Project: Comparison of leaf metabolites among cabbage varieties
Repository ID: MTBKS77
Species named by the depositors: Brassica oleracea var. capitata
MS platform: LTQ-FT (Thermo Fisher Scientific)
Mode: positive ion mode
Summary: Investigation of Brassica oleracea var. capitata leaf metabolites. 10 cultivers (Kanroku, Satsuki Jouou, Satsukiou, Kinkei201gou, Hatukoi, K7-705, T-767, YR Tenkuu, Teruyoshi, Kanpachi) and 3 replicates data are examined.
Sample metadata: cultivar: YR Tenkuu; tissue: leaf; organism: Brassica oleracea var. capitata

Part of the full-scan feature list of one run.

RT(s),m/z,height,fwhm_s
1524,635.270,1.3e4,8
1526,810.436,2.1e4,474
1526,224.185,2.0e4,23
1526,391.284,1.2e4,48
1530,198.185,1.3e4,18
1530,1104.704,9.6e3,61
1530,540.938,7.9e3,26
1530,540.927,7.7e3,31
1530,640.286,7.1e3,17
1532,294.264,1.0e4,13
1532,223.542,9.7e3,63
1535,308.000,2.0e4,20
1535,249.206,1.8e4,18
1535,1118.764,1.1e4,46
1535,142.097,1.0e4,75
1539,470.356,2.9e4,83
1539,811.905,1.7e4,30
1539,641.270,1.6e4,36
1539,834.406,9.8e3,34
1541,612.288,1.0e4,36
1541,198.185,9.0e3,26
1550,626.278,7.2e3,20
1552,381.035,2.5e4,23
1552,1495.758,1.6e4,169
1554,610.273,2.2e4,134
1557,819.415,8.8e3,18
1558,236.177,7.6e3,19
1561,143.118,1.1e4,92
1561,811.439,7.6e3,108
1561,811.877,7.0e3,20
1563,249.206,1.1e4,13
1565,1123.718,7.0e3,19
1567,224.185,1.8e4,26
1567,737.228,1.3e4,11
1569,391.284,7.3e3,16
1569,378.049,5.8e3,32
1571,198.185,1.1e4,30
1571,469.347,8.7e3,47
1580,195.087,9.8e3,46
1582,379.043,1.1e4,27
